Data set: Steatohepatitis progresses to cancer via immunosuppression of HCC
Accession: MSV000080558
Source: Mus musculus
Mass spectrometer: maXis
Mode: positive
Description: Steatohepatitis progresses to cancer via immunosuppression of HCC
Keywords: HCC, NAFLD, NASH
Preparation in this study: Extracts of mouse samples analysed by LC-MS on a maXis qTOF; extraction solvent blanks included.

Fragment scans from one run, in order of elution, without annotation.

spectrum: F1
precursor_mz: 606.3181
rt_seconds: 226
n,m/z,int
1,206.1178,56
2,277.1884,16
3,286.1082,13
4,291.0925,13
5,303.0513,12
6,424.2509,13
7,440.2628,22
8,441.2404,18
9,458.2652,15
10,606.3138,100
END

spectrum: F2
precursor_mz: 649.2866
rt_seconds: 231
n,m/z,int
1,305.1521,21
2,306.1573,18
3,417.1697,16
4,418.1777,18
5,432.1844,16
6,476.1841,18
7,477.1869,24
8,617.2652,25
9,618.2625,25
10,649.2865,100
END

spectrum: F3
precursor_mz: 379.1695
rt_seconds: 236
n,m/z,int
1,83.9936,18
2,174.0906,30
3,201.1165,22
4,202.1232,100
5,216.1382,24
6,217.1454,44
7,299.1375,17
8,346.0814,27
9,363.1446,16
10,379.1663,47
END

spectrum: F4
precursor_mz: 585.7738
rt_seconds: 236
n,m/z,int
1,313.1097,12
2,331.0786,11
3,335.0256,10
4,415.4212,17
5,550.1754,13
6,567.1940,10
7,573.3353,11
8,574.2691,100
9,574.7684,51
10,575.2751,15
END

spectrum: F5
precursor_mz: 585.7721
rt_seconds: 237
n,m/z,int
1,166.0186,17
2,188.1620,15
3,271.0987,14
4,339.1578,15
5,344.1150,14
6,481.0874,40
7,567.3722,15
8,574.2626,100
9,574.7678,49
10,575.2653,20
END

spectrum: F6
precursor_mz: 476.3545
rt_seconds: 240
n,m/z,int
1,134.1036,8
2,208.0976,8
3,221.1255,8
4,279.2306,8
5,419.2858,8
6,451.1688,8
7,457.2639,8
8,470.1998,12
9,474.2880,9
10,476.3554,100
END

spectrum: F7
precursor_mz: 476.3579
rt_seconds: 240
n,m/z,int
1,88.1123,11
2,184.0683,13
3,186.0731,14
4,223.2013,11
5,351.1844,12
6,395.3023,11
7,416.7653,14
8,469.5092,12
9,474.2650,12
10,476.3587,100
END

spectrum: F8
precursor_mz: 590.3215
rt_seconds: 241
n,m/z,int
1,129.1021,20
2,206.1167,43
3,213.1278,22
4,277.1874,39
5,386.1867,20
6,424.2518,20
7,425.2618,50
8,584.0598,19
9,587.8024,19
10,590.3142,100
END

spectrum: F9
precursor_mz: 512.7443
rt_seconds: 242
n,m/z,int
1,126.0223,6
2,261.0317,6
3,279.0410,23
4,335.0293,17
5,353.0408,10
6,480.2710,10
7,492.2340,11
8,501.2351,100
9,501.7332,36
10,502.2411,18
END

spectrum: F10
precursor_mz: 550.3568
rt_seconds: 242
n,m/z,int
1,140.0731,9
2,176.0945,20
3,236.1213,7
4,264.1487,6
5,283.0903,6
6,318.2358,6
7,479.2422,6
8,547.2560,8
9,547.3138,7
10,550.3596,100
END

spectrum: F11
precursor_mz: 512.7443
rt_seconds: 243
n,m/z,int
1,170.9963,9
2,187.1519,5
3,203.0202,6
4,261.0300,11
5,279.0403,24
6,335.0272,20
7,492.2271,7
8,501.2331,100
9,501.7384,66
10,502.2353,12
END

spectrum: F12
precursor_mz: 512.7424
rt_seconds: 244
n,m/z,int
1,207.0349,7
2,213.1623,7
3,279.0382,15
4,335.0297,29
5,480.2734,8
6,493.2310,7
7,501.2387,100
8,501.7370,57
9,502.2452,7
10,512.7425,9
END

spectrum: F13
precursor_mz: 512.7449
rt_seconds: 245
n,m/z,int
1,126.0231,10
2,159.1188,10
3,161.0142,7
4,261.0255,10
5,279.0407,19
6,335.0301,19
7,501.2366,100
8,501.7424,63
9,502.2268,9
10,502.7325,9
END

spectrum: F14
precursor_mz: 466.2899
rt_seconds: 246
n,m/z,int
1,156.0802,14
2,209.1351,14
3,249.1390,15
4,257.1589,15
5,297.1216,17
6,410.2582,13
7,420.2952,27
8,458.4292,13
9,464.2208,23
10,466.2939,100
END

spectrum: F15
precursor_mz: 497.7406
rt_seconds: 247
n,m/z,int
1,123.0401,30
2,130.0677,46
3,147.1158,15
4,159.1152,23
5,184.0698,15
6,267.0434,15
7,486.2316,100
8,486.7411,25
9,495.1972,17
10,495.2307,31
END

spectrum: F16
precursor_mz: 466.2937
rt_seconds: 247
n,m/z,int
1,84.0415,27
2,130.0499,21
3,131.0502,23
4,156.0796,48
5,285.1865,26
6,385.1461,19
7,463.3084,43
8,464.2881,24
9,464.7109,23
10,466.2919,100
END

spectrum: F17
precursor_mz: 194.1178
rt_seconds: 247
n,m/z,int
1,135.0432,9
2,148.0465,11
3,164.9818,4
4,172.0738,7
5,194.1213,100
END

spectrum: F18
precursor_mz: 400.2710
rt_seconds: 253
n,m/z,int
1,97.0690,6
2,153.1285,6
3,161.1366,13
4,179.1447,10
5,277.2018,7
6,285.1552,6
7,295.1030,9
8,297.1518,6
9,398.2585,14
10,400.2696,100
END

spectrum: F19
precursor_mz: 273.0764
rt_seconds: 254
n,m/z,int
1,147.0421,22
2,153.0170,19
3,154.0184,8
4,169.9986,7
5,197.0149,8
6,215.0701,15
7,232.0897,13
8,243.0704,8
9,271.0592,44
10,273.0782,100
END

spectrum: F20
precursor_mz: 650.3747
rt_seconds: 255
n,m/z,int
1,158.0831,15
2,197.1385,8
3,271.0653,32
4,422.6920,8
5,586.7390,9
6,631.2810,8
7,632.2650,10
8,648.2993,11
9,648.3545,8
10,650.3735,100
END

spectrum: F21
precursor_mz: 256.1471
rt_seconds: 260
n,m/z,int
1,81.0715,100
2,85.0902,55
3,91.0545,96
4,95.0886,58
5,107.0486,78
6,144.1029,71
7,162.1103,84
8,167.0711,82
9,196.1430,53
10,206.1295,58
END

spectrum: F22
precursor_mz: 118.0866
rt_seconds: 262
n,m/z,int
1,90.0023,12
2,91.7755,5
3,105.5138,12
4,118.0881,100
END

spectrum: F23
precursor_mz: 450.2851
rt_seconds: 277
n,m/z,int
1,137.0465,15
2,151.0730,26
3,159.1190,22
4,227.1802,14
5,355.2647,14
6,376.2103,17
7,413.3032,12
8,447.2913,16
9,448.2757,30
10,450.2879,100
END

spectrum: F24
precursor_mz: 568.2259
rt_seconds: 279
n,m/z,int
1,393.2104,21
2,411.2210,74
3,412.2229,23
4,429.2332,55
5,447.2435,29
6,465.2484,11
7,527.1978,73
8,545.2097,100
9,546.2088,18
10,547.2221,11
END

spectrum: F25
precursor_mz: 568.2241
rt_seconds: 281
n,m/z,int
1,355.2609,14
2,393.2096,24
3,411.2204,53
4,412.2257,17
5,429.2318,34
6,447.2403,29
7,527.1984,69
8,528.2001,17
9,545.2074,100
10,546.2139,14
END

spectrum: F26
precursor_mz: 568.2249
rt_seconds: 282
n,m/z,int
1,393.2115,19
2,411.2222,39
3,412.2239,14
4,429.2307,21
5,447.2452,22
6,509.1893,8
7,527.2001,39
8,528.1993,11
9,545.2079,100
10,546.2089,19
END

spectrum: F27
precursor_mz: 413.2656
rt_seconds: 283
n,m/z,int
1,132.1034,12
2,136.0494,8
3,145.1052,9
4,172.0613,8
5,189.1293,10
6,210.1204,7
7,299.1786,11
8,302.1646,9
9,359.2058,8
10,413.2647,100
END

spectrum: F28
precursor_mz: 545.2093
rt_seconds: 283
n,m/z,int
1,356.2691,20
2,373.2754,37
3,374.2846,32
4,393.2115,26
5,411.2199,85
6,429.2323,47
7,465.2489,25
8,527.1960,98
9,529.1885,21
10,545.2082,100
END

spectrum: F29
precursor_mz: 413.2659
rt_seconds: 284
n,m/z,int
1,120.0816,5
2,162.0741,8
3,191.1416,7
4,213.1703,7
5,229.1228,5
6,359.0580,8
7,377.1955,7
8,409.1477,5
9,411.2331,15
10,413.2664,100
END

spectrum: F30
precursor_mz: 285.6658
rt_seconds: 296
n,m/z,int
1,197.1102,18
2,215.1199,42
3,224.1283,46
4,233.1313,65
5,242.1343,68
6,251.1434,55
7,260.1463,100
8,261.1514,23
9,263.1509,37
10,272.1584,97
END

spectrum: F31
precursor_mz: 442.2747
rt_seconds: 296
n,m/z,int
1,130.0504,70
2,135.1164,15
3,142.0256,100
4,177.0580,22
5,179.0657,12
6,195.1418,17
7,307.1899,16
8,339.2247,14
9,429.2310,16
10,442.2766,84
END

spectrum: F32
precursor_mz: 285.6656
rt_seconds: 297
n,m/z,int
1,95.0863,18
2,206.1158,14
3,215.1154,31
4,224.1254,89
5,233.1306,67
6,242.1367,77
7,251.1407,100
8,260.1459,75
9,262.1398,12
10,272.1568,65
END

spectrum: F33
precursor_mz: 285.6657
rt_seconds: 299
n,m/z,int
1,203.1006,18
2,206.1165,20
3,215.1211,41
4,224.1257,90
5,233.1307,100
6,242.1365,32
7,251.1391,67
8,260.1486,77
9,272.1559,58
10,283.1628,15
END

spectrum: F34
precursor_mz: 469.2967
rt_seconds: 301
n,m/z,int
1,356.2658,28
2,373.2746,37
3,410.2559,32
4,419.2614,70
5,421.3111,25
6,446.2758,40
7,447.2426,50
8,457.7885,40
9,465.2512,46
10,467.3146,100
END

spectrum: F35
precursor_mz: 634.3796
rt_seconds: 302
n,m/z,int
1,140.0704,7
2,176.0912,10
3,218.1019,10
4,276.1095,8
5,355.2645,18
6,373.2749,6
7,448.2459,7
8,616.3441,6
9,632.3947,25
10,634.3775,100
END

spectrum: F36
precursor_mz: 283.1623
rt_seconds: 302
n,m/z,int
1,183.0843,21
2,194.1139,18
3,215.1223,82
4,224.1272,100
5,233.1301,78
6,242.1364,29
7,254.1462,30
8,260.1462,59
9,272.1591,36
10,274.1605,20
END

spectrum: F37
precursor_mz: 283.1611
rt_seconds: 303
n,m/z,int
1,157.0993,21
2,163.0737,34
3,196.0983,39
4,215.1205,60
5,224.1253,99
6,233.1290,100
7,236.7349,22
8,242.1355,72
9,260.1501,57
10,262.8279,23
END

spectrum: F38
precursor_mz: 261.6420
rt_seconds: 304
n,m/z,int
1,131.0828,8
2,199.0645,15
3,205.1080,13
4,213.0894,12
5,214.1141,21
6,223.1206,43
7,232.1232,80
8,240.1239,9
9,241.1299,100
10,250.1359,80
END

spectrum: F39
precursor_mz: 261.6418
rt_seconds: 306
n,m/z,int
1,184.0985,8
2,199.0650,6
3,205.1029,6
4,211.1526,5
5,214.1087,15
6,223.1185,41
7,225.1518,5
8,232.1238,54
9,241.1287,100
10,250.1332,34
END

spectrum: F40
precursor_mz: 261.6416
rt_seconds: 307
n,m/z,int
1,119.0871,11
2,160.0693,11
3,170.0813,10
4,200.0947,9
5,214.1109,17
6,223.1185,45
7,232.1249,61
8,241.1279,100
9,250.1353,47
10,259.1346,14
END

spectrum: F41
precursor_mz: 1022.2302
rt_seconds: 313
n,m/z,int
1,337.2534,14
2,355.2639,73
3,356.2674,26
4,373.2740,100
5,374.2756,23
6,391.2850,76
7,392.2885,18
8,817.5829,97
9,818.5872,41
10,819.5884,15
END

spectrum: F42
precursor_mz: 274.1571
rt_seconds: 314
n,m/z,int
1,97.0903,29
2,182.0973,27
3,215.1215,28
4,224.1223,85
5,233.1315,100
6,242.1345,55
7,251.1402,28
8,260.1514,27
9,263.1565,37
10,272.1539,22
END

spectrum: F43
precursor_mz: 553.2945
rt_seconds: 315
n,m/z,int
1,85.0291,9
2,119.0850,3
3,122.0257,3
4,145.1094,3
5,331.1904,5
6,445.2050,4
7,509.2182,4
8,527.2272,4
9,551.3514,3
10,553.2954,100
END

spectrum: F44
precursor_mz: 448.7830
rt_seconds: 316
n,m/z,int
1,355.2623,35
2,427.2133,18
3,429.2271,59
4,436.2675,35
5,436.7679,50
6,437.2729,86
7,437.7745,25
8,446.2773,100
9,446.7849,55
10,447.2397,87
END

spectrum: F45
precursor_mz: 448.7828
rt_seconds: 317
n,m/z,int
1,159.1153,29
2,427.2671,51
3,428.2448,30
4,429.2408,33
5,436.2698,52
6,437.2722,47
7,446.2774,63
8,446.7804,81
9,447.2374,100
10,447.2755,54
END

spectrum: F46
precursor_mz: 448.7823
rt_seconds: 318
n,m/z,int
1,159.1156,25
2,355.2579,39
3,429.2267,33
4,430.2261,25
5,436.7707,47
6,437.2680,52
7,446.2834,100
8,446.7799,31
9,447.2382,85
10,447.2778,64
END

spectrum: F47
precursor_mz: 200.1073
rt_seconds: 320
n,m/z,int
1,76.9283,12
2,99.9751,7
3,107.0754,9
4,108.9958,11
5,163.1127,6
6,176.1830,11
7,182.1258,7
8,182.1615,8
9,185.0886,11
10,200.1096,100
END

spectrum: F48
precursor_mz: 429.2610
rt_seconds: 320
n,m/z,int
1,86.0973,5
2,107.0847,5
3,200.1628,5
4,211.1133,7
5,265.1588,6
6,314.8781,5
7,357.1812,6
8,411.2903,6
9,412.2584,5
10,429.2617,100
END

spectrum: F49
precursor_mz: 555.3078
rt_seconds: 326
n,m/z,int
1,123.1187,8
2,144.1022,9
3,457.3249,6
4,478.2776,7
5,481.0854,7
6,512.7984,6
7,543.2459,20
8,544.2495,9
9,553.2935,9
10,555.3111,100
END

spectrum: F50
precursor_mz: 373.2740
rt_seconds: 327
n,m/z,int
1,131.0836,24
2,159.1188,31
3,183.1219,31
4,237.1642,25
5,335.2354,31
6,338.2415,25
7,353.2480,83
8,355.2592,23
9,371.2602,100
10,373.2762,57
END

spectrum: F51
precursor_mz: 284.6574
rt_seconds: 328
n,m/z,int
1,153.0814,11
2,167.0336,16
3,223.1178,43
4,232.1230,100
5,241.1245,33
6,250.1327,14
7,253.1430,23
8,262.1426,30
9,263.1576,17
10,271.1498,14
END

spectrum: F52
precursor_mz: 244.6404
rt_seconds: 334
n,m/z,int
1,81.0692,7
2,169.0741,7
3,191.1019,13
4,197.1063,6
5,206.1172,14
6,215.1228,19
7,224.1256,85
8,233.1316,100
9,242.1340,64
10,243.1397,6
END

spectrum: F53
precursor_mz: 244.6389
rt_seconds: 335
n,m/z,int
1,81.0694,4
2,170.0791,7
3,191.1014,3
4,206.1124,9
5,215.1188,11
6,224.1241,38
7,225.1303,3
8,233.1306,70
9,234.1357,5
10,242.1360,100
END

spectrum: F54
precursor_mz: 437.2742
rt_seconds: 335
n,m/z,int
1,133.1000,9
2,147.1158,11
3,319.2858,9
4,355.2618,100
5,356.2647,33
6,391.2408,12
7,400.2402,12
8,409.1806,39
9,427.1884,40
10,435.2849,10
END

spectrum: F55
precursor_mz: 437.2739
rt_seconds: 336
n,m/z,int
1,199.1531,20
2,204.1727,24
3,267.2057,19
4,355.2650,100
5,356.2704,20
6,411.2154,17
7,427.1887,31
8,428.2695,23
9,429.2280,18
10,437.2726,24
END

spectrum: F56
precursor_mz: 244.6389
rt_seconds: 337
n,m/z,int
1,93.0690,4
2,170.0781,9
3,190.0951,3
4,197.1036,6
5,206.1140,9
6,215.1207,11
7,224.1266,47
8,233.1315,68
9,239.1779,4
10,242.1364,100
END

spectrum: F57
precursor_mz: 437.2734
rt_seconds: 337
n,m/z,int
1,215.1472,16
2,229.0363,14
3,263.1821,15
4,355.2609,100
5,356.2670,44
6,373.2727,19
7,382.7292,17
8,407.1665,23
9,409.1814,42
10,428.7745,25
END

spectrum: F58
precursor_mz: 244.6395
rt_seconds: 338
n,m/z,int
1,170.0797,5
2,177.0858,8
3,188.0993,4
4,206.1176,7
5,211.1228,4
6,224.1266,43
7,233.1315,90
8,233.8491,4
9,242.1366,100
10,243.1364,6
END

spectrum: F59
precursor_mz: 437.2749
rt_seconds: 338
n,m/z,int
1,300.2878,16
2,355.2658,100
3,356.2675,15
4,373.2701,14
5,382.3042,17
6,391.2427,18
7,400.2409,19
8,407.1547,17
9,418.2373,15
10,427.2003,22
END

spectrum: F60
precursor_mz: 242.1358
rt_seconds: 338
n,m/z,int
1,105.0683,24
2,131.0663,14
3,170.0790,17
4,184.0915,12
5,197.1069,14
6,215.1195,24
7,224.1253,52
8,233.1292,100
9,237.9899,14
10,242.1355,84
END
